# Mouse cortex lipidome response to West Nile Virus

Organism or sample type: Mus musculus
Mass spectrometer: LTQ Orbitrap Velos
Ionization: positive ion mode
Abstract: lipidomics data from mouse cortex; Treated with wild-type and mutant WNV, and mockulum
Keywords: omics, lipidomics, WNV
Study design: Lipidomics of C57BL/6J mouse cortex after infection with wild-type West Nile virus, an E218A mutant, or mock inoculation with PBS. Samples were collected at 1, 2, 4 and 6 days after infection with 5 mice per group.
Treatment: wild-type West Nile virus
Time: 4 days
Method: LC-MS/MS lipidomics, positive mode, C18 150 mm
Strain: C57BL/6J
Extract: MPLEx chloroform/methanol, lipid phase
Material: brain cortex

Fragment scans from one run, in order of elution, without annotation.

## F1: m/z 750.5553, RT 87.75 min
361.227 16
364.278 30
365.315 41
366.279 28
386.276 14
387.346 15
390.220 81
609.471 100
651.652 12
652.629 57
655.392 15
665.332 14
666.143 13
690.499 44
691.546 15
692.313 14
705.486 28
706.150 13
707.599 60
731.726 24
732.512 61
733.443 46

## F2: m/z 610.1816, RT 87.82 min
149.044 50
167.056 9
206.970 3
221.084 55
225.043 4
239.094 22
255.233 5
266.997 10
268.979 5
281.050 36
283.262 31
285.009 100
299.061 39
311.291 4
338.389 4
344.972 12
355.068 74
377.174 3
394.232 3
400.983 22
415.036 5
418.992 11

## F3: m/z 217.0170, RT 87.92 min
117.044 7
118.983 4
120.999 10
133.168 11
137.089 3
147.169 15
155.097 61
157.132 58
157.970 16
159.030 4
160.053 6
160.938 9
171.134 10
173.092 100
173.997 5
174.929 5
175.915 7
185.084 9
189.038 17
198.995 99

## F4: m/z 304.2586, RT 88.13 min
97.045 1
171.136 1
193.012 5
202.972 3
204.972 2
216.988 6
231.794 1
243.939 2
244.941 8
304.260 100

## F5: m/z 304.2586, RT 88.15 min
131.083 19
137.056 13
157.156 17
168.109 11
183.004 14
193.185 12
199.238 29
205.049 14
218.999 28
232.286 11
244.265 26
248.131 12
258.199 23
260.000 13
260.927 11
262.143 33
269.144 14
274.210 17
277.216 11
286.185 100
287.062 100
302.118 15

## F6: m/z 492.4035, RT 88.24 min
104.991 7
135.078 6
155.896 8
190.160 7
224.021 7
261.729 6
270.242 100
329.242 16
370.697 6
466.525 6

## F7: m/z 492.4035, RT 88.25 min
270.280 9
409.965 5
411.084 3
432.256 10
434.058 4
447.303 100
474.316 21
475.307 10
483.552 4
484.411 3

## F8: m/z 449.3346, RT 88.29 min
90.888 82
103.928 83
137.039 76
195.174 83
220.796 100
223.158 80
337.147 82
369.396 82

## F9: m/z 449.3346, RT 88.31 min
142.126 28
167.016 8
209.038 10
278.142 9
290.259 31
291.195 52
309.272 25
321.317 9
361.198 10
364.152 12
367.093 15
375.238 8
377.345 9
385.984 8
389.260 53
390.377 9
391.148 13
407.231 12
413.237 13
430.675 13
431.358 100
432.272 31

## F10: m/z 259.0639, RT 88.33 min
72.020 8
121.137 12
133.122 9
147.001 7
156.945 13
159.113 26
163.025 8
171.084 6
175.180 10
199.099 27
200.101 12
200.943 9
202.237 8
203.043 8
212.064 11
213.113 28
215.187 10
217.071 48
228.763 7
240.072 19
241.124 100
242.186 17

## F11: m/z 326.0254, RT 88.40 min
223.978 5
224.978 38
266.005 42
266.989 100

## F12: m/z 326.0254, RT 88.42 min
84.048 5
175.094 5
180.223 6
183.087 5
197.109 6
207.201 6
238.167 7
241.066 13
242.301 5
244.013 9
252.195 5
265.125 6
266.072 100
267.071 35
268.097 5
280.153 13
283.094 8
284.252 5
296.351 5
307.302 16
308.231 22
309.353 17

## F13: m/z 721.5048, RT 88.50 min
437.354 20
491.323 12
533.402 24
537.559 18
557.158 12
575.486 13
606.795 27
615.089 12
623.588 56
636.246 18
639.243 12
645.570 14
647.565 25
658.632 14
661.600 77
662.664 16
663.527 25
677.531 15
685.806 14
702.744 21
703.651 100
704.650 28

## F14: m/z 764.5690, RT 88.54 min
184.169 4
436.262 4
579.597 4
623.477 100
678.805 4
704.285 3
706.339 4
729.660 4
746.729 8
747.620 8

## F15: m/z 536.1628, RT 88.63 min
149.044 52
167.055 11
221.084 12
223.063 10
239.095 7
281.050 81
299.061 100
341.016 12
344.974 15
359.027 15
415.035 59
417.855 6
476.870 12
503.105 9

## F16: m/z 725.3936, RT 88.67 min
333.345 4
351.340 16
364.249 8
605.528 10
626.625 9
627.538 100
640.148 4
643.286 3
665.483 5
681.412 12
682.571 6
706.735 6
707.419 9
708.392 8

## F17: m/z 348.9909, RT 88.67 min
104.993 34
109.102 29
123.080 26
133.085 32
147.087 24
149.023 26
153.928 24
184.986 45
186.814 20
221.008 19
278.173 23
288.982 100
306.717 18
348.989 46

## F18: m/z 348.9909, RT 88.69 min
189.031 8
195.163 16
196.040 7
203.197 9
221.251 13
232.013 9
238.228 10
264.072 19
267.023 23
280.277 21
285.239 11
289.150 30
291.140 16
294.280 7
303.103 20
304.158 8
305.113 41
312.221 23
316.189 7
330.191 44
331.326 100
340.329 26

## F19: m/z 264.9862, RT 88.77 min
95.085 4
97.101 4
109.101 3
123.116 3
135.117 4
221.992 4
222.976 100
223.977 67
224.978 22
247.241 12
264.986 84

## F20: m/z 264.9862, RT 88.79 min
97.100 3
121.081 5
123.109 5
135.074 4
137.179 4
149.092 11
151.071 13
159.096 3
176.954 16
191.121 9
204.086 3
205.028 6
207.208 6
209.009 4
220.900 8
223.132 5
229.227 4
247.201 100

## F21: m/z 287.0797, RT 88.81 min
104.997 15
177.016 100
205.086 3
213.103 7
225.091 3
227.253 7
229.149 7
231.051 3
241.191 9
255.091 10
269.155 14
270.148 5

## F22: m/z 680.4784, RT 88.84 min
374.278 4
380.324 4
394.189 4
480.287 4
486.255 4
496.563 6
513.221 6
592.288 8
595.261 22
604.938 5
606.481 4
616.433 5
619.741 8
620.453 22
622.237 9
623.387 4
624.532 33
626.028 6
636.254 7
644.683 6
662.474 100
663.463 36

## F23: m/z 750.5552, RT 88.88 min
364.202 56
366.407 35
385.303 20
390.378 100
512.561 22
599.431 16
609.619 81
635.564 16
652.555 71
665.070 22
668.202 21
689.930 22
690.712 18
692.480 16
703.734 20
705.700 27
706.583 33
707.547 37
715.481 23
732.150 78
732.889 50
733.580 66

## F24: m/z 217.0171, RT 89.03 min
83.105 6
103.138 3
128.970 4
133.018 18
135.042 18
142.996 6
155.079 78
156.066 4
157.055 64
161.182 13
171.047 15
173.035 56
175.145 49
176.004 15
199.136 100
199.862 32

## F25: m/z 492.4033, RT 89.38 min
270.280 11
386.191 4
407.084 6
410.038 8
429.280 4
431.437 3
432.375 10
433.501 6
434.500 5
435.386 3
446.221 8
447.343 100
457.352 3
474.379 19
475.358 16

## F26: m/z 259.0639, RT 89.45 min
90.111 14
129.152 14
135.085 7
145.091 13
152.168 7
159.103 20
165.069 8
175.145 22
185.178 26
198.115 17
199.133 54
201.133 16
213.268 45
214.011 18
217.103 46
223.175 7
225.036 10
230.182 7
231.111 13
240.237 20
241.158 100
242.120 21

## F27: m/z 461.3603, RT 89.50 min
141.056 13
195.092 13
255.135 17
269.185 9
289.154 36
303.149 25
307.287 15
321.217 8
361.345 7
373.313 11
376.387 9
379.114 12
401.379 25
402.071 8
403.218 26
404.441 7
405.453 24
419.301 10
425.270 7
443.417 100
444.363 13
452.389 9

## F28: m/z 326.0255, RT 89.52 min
223.977 5
224.978 38
266.005 40
266.989 100

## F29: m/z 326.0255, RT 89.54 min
182.017 4
211.163 4
227.254 5
228.740 4
241.018 4
251.123 3
264.306 4
265.013 4
265.962 100
266.992 35
267.940 5
269.290 3
282.159 3
290.236 9
307.207 8
308.274 34
309.277 6

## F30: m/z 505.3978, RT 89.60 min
193.063 5
269.017 10
281.146 7
283.051 6
361.130 6
387.209 7
403.259 6
417.272 22
420.204 8
421.101 16
422.931 8
431.308 7
443.537 7
445.242 43
447.292 12
461.359 11
469.482 17
470.362 9
475.483 8
477.514 9
487.403 100
488.443 12

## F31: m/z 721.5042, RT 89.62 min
232.822 22
345.358 23
465.558 24
549.293 28
575.508 24
576.873 30
591.451 21
603.374 22
606.664 33
617.277 34
623.533 100
645.524 26
647.530 35
660.732 37
661.530 90
663.416 31
677.011 26
677.941 23
689.306 24
702.780 71
703.684 73
704.617 36

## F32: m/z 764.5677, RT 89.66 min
184.041 4
579.512 5
623.536 100
704.281 6
704.974 3
706.954 4
746.632 7
747.607 4

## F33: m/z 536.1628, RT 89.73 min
147.065 4
149.044 51
167.055 9
221.084 11
223.063 10
239.094 5
281.050 81
299.061 100
326.966 4
341.017 13
344.975 13
359.027 11
415.035 52
417.854 4
476.868 11
503.105 8

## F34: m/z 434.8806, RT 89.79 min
178.057 4
178.981 4
208.968 7
210.927 10
320.971 26
322.861 100
324.950 42
347.197 3
416.390 9
417.375 13

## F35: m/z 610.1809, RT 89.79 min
149.044 22
167.054 4
221.083 30
239.094 13
266.997 4
281.050 16
283.262 13
285.009 35
299.061 16
311.296 4
344.975 5
355.069 100
400.984 11
415.036 9
418.996 7

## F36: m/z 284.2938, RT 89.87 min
88.109 9
96.100 6
111.131 9
115.058 10
153.081 7
155.095 12
156.132 11
172.129 5
181.999 8
183.126 16
186.126 9
195.252 6
196.131 8
238.130 7
240.291 5
247.146 8
248.240 45
249.118 52
254.117 6
256.292 8
266.235 86
267.212 100

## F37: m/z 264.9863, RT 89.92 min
95.085 5
97.101 4
109.101 4
135.116 3
149.132 3
221.992 4
222.976 100
223.977 66
224.978 22
247.242 6
264.986 49

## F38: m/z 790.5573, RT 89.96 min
184.166 3
506.410 9
605.648 13
649.553 100
663.514 7
667.512 6
669.830 4
705.291 8
731.560 4
746.782 4
747.494 90
754.478 4
772.563 15
773.665 6

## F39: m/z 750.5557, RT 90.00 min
361.301 22
364.343 68
365.295 47
390.343 95
392.379 11
580.563 14
586.158 13
609.659 71
632.818 20
651.468 34
652.643 85
663.793 14
665.168 27
690.014 50
690.733 18
691.805 25
692.762 16
705.581 21
706.277 23
707.528 54
732.655 100
733.621 51

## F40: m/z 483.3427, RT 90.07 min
237.140 19
267.116 26
295.105 18
297.166 20
301.293 13
329.225 74
335.285 17
337.317 28
343.251 49
351.274 14
353.213 31
379.125 19
395.237 20
398.013 38
401.146 21
409.269 22
423.308 74
424.364 21
425.188 30
447.237 26
465.195 73
466.454 100

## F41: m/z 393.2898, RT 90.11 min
123.084 5
149.001 7
269.132 8
276.967 13
281.131 6
283.115 7
286.948 10
305.192 20
307.956 12
310.927 23
328.968 6
333.100 17
334.025 12
335.115 16
346.382 9
347.251 6
349.066 8
350.390 6
351.150 7
375.324 100
376.370 8
384.226 8
